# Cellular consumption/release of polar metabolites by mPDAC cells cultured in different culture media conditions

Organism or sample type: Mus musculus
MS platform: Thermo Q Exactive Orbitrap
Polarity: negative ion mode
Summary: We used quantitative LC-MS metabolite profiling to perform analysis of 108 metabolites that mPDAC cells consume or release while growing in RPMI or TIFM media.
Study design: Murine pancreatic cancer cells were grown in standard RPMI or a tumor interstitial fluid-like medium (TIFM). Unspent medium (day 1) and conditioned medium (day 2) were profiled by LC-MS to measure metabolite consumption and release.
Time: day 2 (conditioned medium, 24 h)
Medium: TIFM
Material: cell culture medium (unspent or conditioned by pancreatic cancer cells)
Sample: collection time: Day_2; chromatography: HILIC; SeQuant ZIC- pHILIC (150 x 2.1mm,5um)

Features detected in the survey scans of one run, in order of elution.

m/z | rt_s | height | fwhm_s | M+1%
372.159 | 150 | 3.2e4 | 7 | -
94.978 | 150 | 2.8e4 | 10 | -
170.084 | 150 | 2.4e4 | 41 | -
260.131 | 150 | 2.4e4 | 14 | -
724.136 | 150 | 2.3e4 | 6 | -
120.221 | 150 | 2.3e4 | 7 | -
159.482 | 151 | 4.3e4 | 20 | -
144.963 | 151 | 4.0e4 | 6 | -
201.079 | 151 | 2.9e4 | 22 | -
187.099 | 151 | 2.7e4 | 19 | -
227.095 | 151 | 2.6e4 | 8 | -
157.088 | 151 | 2.5e4 | 23 | -
199.099 | 151 | 2.4e4 | 18 | -
145.088 | 151 | 2.4e4 | 12 | -
142.052 | 151 | 2.4e4 | 10 | -
77.685 | 151 | 2.2e4 | 6 | -
202.110 | 152 | 4.6e4 | 7 | -
184.063 | 152 | 3.3e4 | 42 | -
217.110 | 152 | 3.1e4 | 6 | -
261.137 | 152 | 3.0e4 | 7 | -
135.077 | 152 | 2.4e4 | 8 | -
193.110 | 152 | 2.0e4 | 10 | -
161.047 | 153 | 4.1e4 | 37 | -
226.020 | 153 | 3.4e4 | 12 | -
171.068 | 153 | 2.8e4 | 41 | -
223.063 | 153 | 2.3e4 | 13 | -
117.930 | 154 | 1.1e5 | 83 | -
145.050 | 156 | 4.5e4 | 14 | -
118.928 | 156 | 3.4e4 | 37 | -
239.999 | 156 | 3.2e4 | 12 | -
159.485 | 156 | 2.9e4 | 18 | -
128.073 | 156 | 2.7e4 | 17 | -
112.987 | 157 | 4.0e4 | 19 | -
288.159 | 157 | 3.1e4 | 12 | -
117.066 | 157 | 2.1e4 | 11 | -
225.163 | 158 | 2.2e5 | 16 | 16
233.069 | 158 | 3.6e4 | 11 | -
164.037 | 158 | 2.1e4 | 19 | -
208.936 | 159 | 1.2e5 | 53 | -
174.956 | 159 | 7.5e4 | 34 | -
213.966 | 159 | 6.3e4 | 16 | -
135.046 | 159 | 5.1e4 | 14 | -
102.057 | 159 | 4.4e4 | 49 | -
94.978 | 159 | 3.3e4 | 30 | -
407.035 | 159 | 3.1e4 | 11 | -
203.004 | 159 | 3.0e4 | 13 | -
115.004 | 159 | 2.9e4 | 7 | -
194.941 | 159 | 2.4e4 | 31 | -
76.971 | 161 | 1.2e5 | 40 | -
173.959 | 161 | 1.1e5 | 34 | -
191.021 | 161 | 1.1e5 | 40 | -
154.949 | 161 | 7.6e4 | 40 | -
199.009 | 161 | 5.6e4 | 16 | -
210.933 | 161 | 5.2e4 | 34 | -
162.961 | 161 | 2.3e4 | 25 | -
235.956 | 162 | 1.2e5 | 35 | -
242.009 | 162 | 6.1e4 | 13 | -
80.917 | 162 | 3.7e4 | 52 | -
78.920 | 162 | 3.3e4 | 48 | -
146.989 | 162 | 2.0e4 | 16 | -
116.908 | 163 | 3.7e4 | 17 | -
160.898 | 163 | 3.1e4 | 10 | -
137.026 | 163 | 2.8e4 | 11 | -
187.063 | 163 | 2.6e4 | 23 | -
232.927 | 164 | 1.2e5 | 31 | -
171.014 | 164 | 1.1e5 | 16 | -
179.013 | 164 | 1.0e5 | 16 | -
114.935 | 164 | 4.5e4 | 54 | -
118.905 | 164 | 3.9e4 | 16 | -
164.048 | 164 | 3.5e4 | 12 | -
86.000 | 164 | 3.5e4 | 33 | -
204.032 | 164 | 3.3e4 | 14 | -
115.005 | 164 | 2.7e4 | 11 | -
162.895 | 164 | 2.4e4 | 10 | -
131.072 | 164 | 2.3e4 | 12 | -
170.998 | 165 | 2.1e5 | 81 | -
113.025 | 165 | 3.1e4 | 17 | -
174.964 | 165 | 2.0e4 | 34 | -
94.984 | 167 | 3.3e4 | 14 | -
192.068 | 167 | 2.6e4 | 13 | -
196.905 | 168 | 9.8e4 | 48 | -
91.023 | 168 | 5.2e4 | 16 | -
138.020 | 168 | 2.4e4 | 27 | -
214.990 | 168 | 2.2e4 | 16 | -
192.913 | 169 | 1.0e5 | 47 | -
147.013 | 169 | 3.3e4 | 18 | -
206.049 | 169 | 2.3e4 | 5 | -
344.981 | 169 | 2.1e4 | 14 | -
139.065 | 170 | 6.7e4 | 16 | -
398.876 | 170 | 3.2e4 | 8 | -
313.934 | 170 | 2.4e4 | 24 | -
351.863 | 170 | 2.2e4 | 44 | -
290.896 | 170 | 2.2e4 | 22 | -
159.479 | 171 | 3.3e4 | 18 | -
137.988 | 171 | 2.2e4 | 28 | -
358.883 | 173 | 2.9e4 | 46 | -
307.122 | 173 | 2.7e4 | 23 | -
637.904 | 173 | 2.5e4 | 21 | -
86.000 | 174 | 5.2e4 | 44 | -
274.883 | 174 | 4.8e4 | 40 | -
134.974 | 174 | 2.4e4 | 29 | -
159.068 | 174 | 2.2e4 | 28 | -
173.047 | 175 | 2.4e4 | 35 | -
273.885 | 176 | 1.1e5 | 46 | -
337.901 | 176 | 2.6e4 | 65 | -
294.906 | 176 | 2.3e4 | 17 | -
233.926 | 176 | 2.1e4 | 29 | -
252.886 | 177 | 5.4e4 | 27 | -
178.052 | 177 | 4.3e4 | 13 | -
310.905 | 177 | 3.6e4 | 27 | -
116.044 | 179 | 2.5e4 | 10 | -
350.864 | 180 | 6.2e4 | 40 | -
254.884 | 180 | 5.7e4 | 35 | -
270.891 | 180 | 3.2e4 | 23 | -
499.153 | 180 | 2.2e4 | 37 | -
414.879 | 182 | 3.0e4 | 34 | -
104.004 | 182 | 2.3e4 | 21 | -
113.000 | 183 | 2.9e4 | 64 | -
194.057 | 183 | 2.6e4 | 11 | -
159.480 | 188 | 3.3e4 | 30 | -
139.008 | 188 | 2.1e4 | 15 | -
105.937 | 190 | 4.1e4 | 45 | -
320.898 | 191 | 4.2e4 | 51 | -
197.105 | 193 | 9.9e4 | 15 | -
137.942 | 193 | 2.6e4 | 47 | -
100.947 | 193 | 2.2e4 | 19 | -
473.286 | 193 | 2.1e4 | 24 | -
75.007 | 194 | 1.7e5 | 15 | -
188.988 | 194 | 6.5e4 | 16 | -
98.950 | 194 | 4.9e4 | 15 | -
94.978 | 194 | 3.7e4 | 28 | -
485.137 | 194 | 2.3e4 | 45 | -
115.004 | 196 | 3.0e4 | 48 | -
104.004 | 196 | 2.5e4 | 6 | -
164.985 | 197 | 4.0e4 | 39 | -
297.920 | 198 | 3.0e4 | 17 | -
637.927 | 198 | 3.0e4 | 16 | -
380.909 | 199 | 3.3e4 | 30 | -
152.004 | 200 | 5.5e4 | 19 | -
127.012 | 200 | 3.8e4 | 22 | -
159.481 | 200 | 3.5e4 | 13 | -
241.967 | 200 | 2.4e4 | 8 | -
133.925 | 204 | 3.5e4 | 21 | -
392.292 | 205 | 4.3e4 | 14 | -
662.407 | 205 | 2.1e4 | 23 | -
340.993 | 205 | 2.1e4 | 24 | -
132.924 | 206 | 2.5e5 | 47 | -
154.089 | 206 | 1.1e5 | 11 | -
91.023 | 206 | 4.2e4 | 13 | -
242.963 | 206 | 2.7e4 | 41 | -
124.008 | 208 | 1.5e5 | 20 | -
163.114 | 208 | 1.4e5 | 29 | 10
115.077 | 208 | 1.3e5 | 6 | -
143.109 | 208 | 1.1e5 | 19 | -
171.014 | 208 | 4.1e4 | 12 | -
336.330 | 208 | 3.3e4 | 30 | -
248.082 | 208 | 3.3e4 | 10 | -
865.162 | 208 | 2.4e4 | 25 | -
104.004 | 208 | 2.3e4 | 25 | -
171.104 | 208 | 2.2e4 | 13 | -
108.997 | 209 | 2.3e5 | 23 | -
127.898 | 209 | 5.1e4 | 6 | -
281.251 | 209 | 3.9e4 | 28 | -
149.062 | 209 | 3.4e4 | 8 | -
100.041 | 209 | 2.1e4 | 23 | -
135.046 | 210 | 1.6e5 | 6 | -
164.048 | 210 | 1.5e5 | 6 | 15
147.013 | 210 | 1.1e5 | 6 | -
131.072 | 210 | 1.0e5 | 6 | -
116.935 | 210 | 4.0e4 | 10 | -
372.160 | 210 | 3.8e4 | 7 | -
285.128 | 210 | 3.8e4 | 6 | -
99.010 | 210 | 3.4e4 | 6 | -
423.953 | 210 | 3.2e4 | 8 | -
75.015 | 210 | 3.2e4 | 11 | -
202.110 | 210 | 2.7e4 | 6 | -
175.099 | 210 | 2.7e4 | 5 | -
140.073 | 210 | 2.1e4 | 13 | -
226.020 | 210 | 2.1e4 | 5 | -
307.122 | 211 | 1.3e5 | 7 | -
204.032 | 211 | 9.4e4 | 5 | -
158.084 | 211 | 9.2e4 | 6 | -
192.068 | 211 | 7.4e4 | 6 | -
179.036 | 211 | 5.9e4 | 6 | -
157.052 | 211 | 5.6e4 | 8 | -
171.068 | 211 | 4.8e4 | 11 | -
161.047 | 211 | 4.3e4 | 11 | -
133.088 | 211 | 4.2e4 | 6 | -
187.063 | 211 | 3.8e4 | 6 | -
185.083 | 211 | 3.5e4 | 6 | -
143.073 | 211 | 3.5e4 | 14 | -
185.047 | 211 | 3.4e4 | 6 | -
407.035 | 211 | 3.0e4 | 6 | -
178.967 | 211 | 3.0e4 | 6 | -
101.036 | 211 | 2.8e4 | 6 | -
261.136 | 211 | 2.7e4 | 6 | -
129.077 | 211 | 2.5e4 | 5 | -
255.053 | 211 | 2.4e4 | 5 | -
213.079 | 211 | 2.3e4 | 8 | -
201.079 | 211 | 2.2e4 | 8 | -
137.968 | 211 | 2.1e4 | 17 | -
203.094 | 211 | 2.1e4 | 5 | -
162.904 | 212 | 1.6e5 | 7 | -
101.062 | 212 | 8.2e4 | 6 | -
209.047 | 212 | 6.2e4 | 6 | -
133.993 | 212 | 5.5e4 | 10 | -
159.068 | 212 | 5.2e4 | 7 | -
285.075 | 212 | 3.4e4 | 6 | -
149.002 | 212 | 3.4e4 | 7 | -
277.062 | 212 | 3.3e4 | 7 | -
309.104 | 212 | 2.9e4 | 7 | -
215.116 | 212 | 2.8e4 | 10 | -
323.010 | 212 | 2.6e4 | 8 | -
190.056 | 212 | 2.5e4 | 7 | -
137.992 | 212 | 2.5e4 | 101 | -
192.992 | 212 | 2.2e4 | 5 | -
126.058 | 212 | 2.2e4 | 5 | -
123.057 | 212 | 2.1e4 | 6 | -
147.067 | 212 | 2.0e4 | 6 | -
169.052 | 212 | 2.0e4 | 13 | -
164.901 | 214 | 1.2e5 | 7 | -
304.081 | 214 | 5.1e4 | 8 | -
180.071 | 214 | 3.4e4 | 10 | -
346.092 | 214 | 3.4e4 | 8 | -
194.078 | 214 | 3.3e4 | 7 | -
144.956 | 214 | 3.1e4 | 6 | -
137.037 | 214 | 2.0e4 | 10 | -
215.094 | 214 | 2.0e4 | 13 | -
142.959 | 215 | 8.0e4 | 7 | -
194.057 | 216 | 2.4e5 | 10 | -
188.037 | 216 | 1.0e5 | 8 | -
150.067 | 216 | 3.1e4 | 11 | -
337.909 | 216 | 2.6e4 | 14 | -
130.932 | 217 | 7.5e4 | 24 | -
207.832 | 217 | 3.9e4 | 11 | -
132.930 | 217 | 3.1e4 | 23 | -
368.024 | 217 | 3.0e4 | 10 | -
134.866 | 217 | 2.9e4 | 18 | -
193.053 | 217 | 2.0e4 | 14 | -
194.870 | 218 | 2.0e5 | 12 | -
196.868 | 218 | 1.8e5 | 11 | -
214.835 | 218 | 1.4e5 | 11 | -
212.837 | 218 | 1.1e5 | 12 | -
116.935 | 218 | 6.6e4 | 13 | -
216.832 | 218 | 4.6e4 | 12 | -
173.047 | 218 | 4.0e4 | 17 | -
187.907 | 218 | 3.9e4 | 18 | -
198.867 | 218 | 3.9e4 | 10 | -
114.937 | 220 | 1.2e5 | 18 | -
205.834 | 220 | 9.5e4 | 12 | -
203.836 | 220 | 8.6e4 | 11 | -
293.109 | 220 | 2.7e4 | 17 | -
144.917 | 220 | 2.5e4 | 26 | -
207.109 | 220 | 2.2e4 | 13 | -
189.042 | 220 | 2.0e4 | 10 | -
107.935 | 221 | 1.7e5 | 18 | -
125.901 | 221 | 1.2e5 | 16 | -
195.062 | 221 | 9.0e4 | 11 | -
122.969 | 221 | 6.7e4 | 187 | -
169.851 | 221 | 5.9e4 | 16 | -
117.057 | 221 | 5.2e4 | 12 | -
167.853 | 221 | 3.7e4 | 22 | -
154.944 | 221 | 2.5e4 | 13 | -
171.849 | 221 | 2.0e4 | 16 | -
143.917 | 222 | 2.1e5 | 22 | -
127.898 | 222 | 1.1e5 | 18 | -
136.864 | 222 | 2.2e4 | 14 | -
242.015 | 223 | 9.5e4 | 10 | -
159.481 | 223 | 3.6e4 | 12 | -
114.903 | 223 | 3.2e4 | 13 | -
132.869 | 224 | 5.2e4 | 16 | -
91.031 | 224 | 3.7e4 | 64 | -
76.971 | 226 | 1.0e5 | 7 | -
229.041 | 227 | 6.2e4 | 11 | -
206.050 | 227 | 4.6e4 | 12 | -
186.115 | 227 | 3.6e4 | 12 | -
104.004 | 227 | 2.4e4 | 30 | -
420.858 | 228 | 2.2e4 | 13 | -
159.483 | 229 | 3.5e4 | 45 | -
194.015 | 229 | 2.3e4 | 27 | -
205.074 | 229 | 2.0e4 | 6 | -
298.959 | 230 | 1.5e5 | 8 | -
167.059 | 230 | 2.4e4 | 38 | -
176.040 | 232 | 1.3e5 | 12 | -
101.025 | 232 | 4.9e4 | 19 | -
114.021 | 232 | 4.4e4 | 11 | -
277.966 | 232 | 3.8e4 | 35 | -
376.937 | 232 | 2.7e4 | 8 | -
347.991 | 232 | 2.3e4 | 12 | -
198.079 | 232 | 2.2e4 | 13 | -
553.725 | 232 | 2.1e4 | 6 | -
227.106 | 232 | 2.1e4 | 12 | -
130.932 | 233 | 2.6e4 | 10 | -
126.988 | 233 | 2.3e4 | 8 | -
174.024 | 234 | 5.3e4 | 15 | -
379.146 | 234 | 3.5e4 | 16 | -
205.094 | 234 | 2.9e4 | 12 | -
153.983 | 235 | 1.8e5 | 12 | -
166.959 | 237 | 5.7e4 | 215 | -
327.950 | 237 | 2.1e4 | 9 | -
260.931 | 237 | 2.1e4 | 32 | -
252.886 | 238 | 6.9e4 | 41 | -
184.970 | 238 | 4.8e4 | 174 | -
139.077 | 238 | 4.5e4 | 12 | -
191.058 | 239 | 5.9e4 | 16 | -
208.067 | 239 | 3.0e4 | 13 | -
423.914 | 240 | 2.8e4 | 8 | -
76.971 | 241 | 1.3e5 | 27 | -
239.058 | 241 | 1.2e5 | 12 | 16
254.884 | 241 | 8.5e4 | 39 | -
357.035 | 241 | 4.7e4 | 15 | -
192.090 | 241 | 4.1e4 | 16 | -
413.025 | 241 | 3.0e4 | 15 | -
138.068 | 243 | 3.8e4 | 8 | -
115.005 | 243 | 2.7e4 | 17 | -
637.920 | 243 | 2.7e4 | 10 | -
87.046 | 244 | 4.8e4 | 18 | -
227.069 | 244 | 4.0e4 | 13 | -
270.891 | 245 | 2.9e4 | 54 | -
267.093 | 246 | 2.1e5 | 15 | 17
147.067 | 246 | 8.9e4 | 13 | -
151.008 | 246 | 2.2e4 | 15 | -
168.068 | 246 | 2.1e4 | 12 | -
273.885 | 247 | 1.0e5 | 104 | -
193.102 | 247 | 3.7e4 | 17 | -
96.978 | 249 | 1.3e5 | 66 | -
159.068 | 249 | 5.4e4 | 29 | -
143.036 | 249 | 2.2e4 | 54 | -
138.057 | 249 | 2.2e4 | 13 | -
499.153 | 250 | 2.8e4 | 23 | -
307.960 | 252 | 3.7e4 | 11 | -
145.052 | 254 | 4.7e4 | 15 | -
119.977 | 254 | 3.0e4 | 12 | -
163.091 | 254 | 2.9e4 | 15 | -
144.068 | 254 | 2.6e4 | 17 | -
423.937 | 254 | 2.2e4 | 54 | -
199.002 | 255 | 3.1e4 | 44 | -
553.719 | 255 | 2.2e4 | 7 | -
131.495 | 256 | 2.7e4 | 6 | -
420.859 | 256 | 2.7e4 | 18 | -
135.989 | 256 | 2.6e4 | 11 | -
76.971 | 257 | 1.1e5 | 5 | -
423.939 | 257 | 2.7e4 | 15 | -
114.057 | 257 | 2.4e4 | 10 | -
140.979 | 257 | 2.0e4 | 84 | -
162.079 | 257 | 2.0e4 | 10 | -
77.015 | 258 | 6.0e4 | 167 | -
357.104 | 258 | 4.6e4 | 16 | -
637.910 | 258 | 2.8e4 | 12 | -
135.946 | 260 | 6.8e4 | 88 | -
80.966 | 260 | 5.0e4 | 122 | -
195.004 | 260 | 2.7e4 | 10 | -
175.009 | 260 | 2.2e4 | 15 | -
112.018 | 261 | 1.3e5 | 12 | -
194.048 | 261 | 9.1e4 | 11 | -
172.996 | 261 | 3.9e4 | 13 | -
125.901 | 261 | 3.2e4 | 18 | -
80.917 | 261 | 3.1e4 | 53 | -
133.003 | 261 | 3.0e4 | 10 | -
178.052 | 261 | 2.7e4 | 15 | -
151.014 | 262 | 8.6e4 | 13 | -
284.988 | 262 | 5.5e4 | 13 | -
207.089 | 262 | 4.6e4 | 15 | -
115.034 | 262 | 2.8e4 | 11 | -
212.004 | 263 | 8.0e4 | 13 | -
126.954 | 263 | 5.8e4 | 10 | -
111.005 | 263 | 2.6e4 | 10 | -
662.392 | 263 | 2.1e4 | 25 | -
334.940 | 263 | 2.1e4 | 7 | -
637.924 | 264 | 2.9e4 | 29 | -
76.971 | 268 | 1.2e5 | 10 | -
188.067 | 268 | 3.8e4 | 21 | -
145.015 | 268 | 3.3e4 | 12 | -
136.992 | 269 | 6.3e4 | 10 | -
351.863 | 269 | 2.5e4 | 12 | -
116.961 | 269 | 2.4e4 | 74 | -
340.206 | 269 | 2.1e4 | 6 | -
335.014 | 271 | 7.0e4 | 12 | -
220.938 | 271 | 4.4e4 | 156 | -
161.054 | 271 | 3.0e4 | 6 | -
144.050 | 272 | 2.1e5 | 16 | -
281.110 | 272 | 7.1e4 | 16 | -
378.035 | 272 | 3.0e4 | 11 | -
637.935 | 273 | 2.3e4 | 15 | -
423.947 | 273 | 2.3e4 | 8 | -
103.041 | 274 | 2.2e5 | 5 | -
366.002 | 274 | 6.0e4 | 12 | -
376.894 | 274 | 2.1e4 | 64 | -
181.102 | 275 | 1.2e5 | 17 | -
267.093 | 277 | 4.2e4 | 16 | -
179.036 | 277 | 2.2e4 | 28 | -
128.943 | 278 | 2.8e4 | 13 | -
115.004 | 278 | 2.4e4 | 10 | -
336.901 | 279 | 1.1e5 | 92 | -
350.864 | 279 | 7.9e4 | 45 | -
156.068 | 279 | 2.2e4 | 12 | -
415.981 | 280 | 3.1e4 | 16 | -
290.896 | 280 | 2.1e4 | 22 | -
76.971 | 281 | 1.3e5 | 30 | -
277.966 | 281 | 4.4e4 | 53 | -
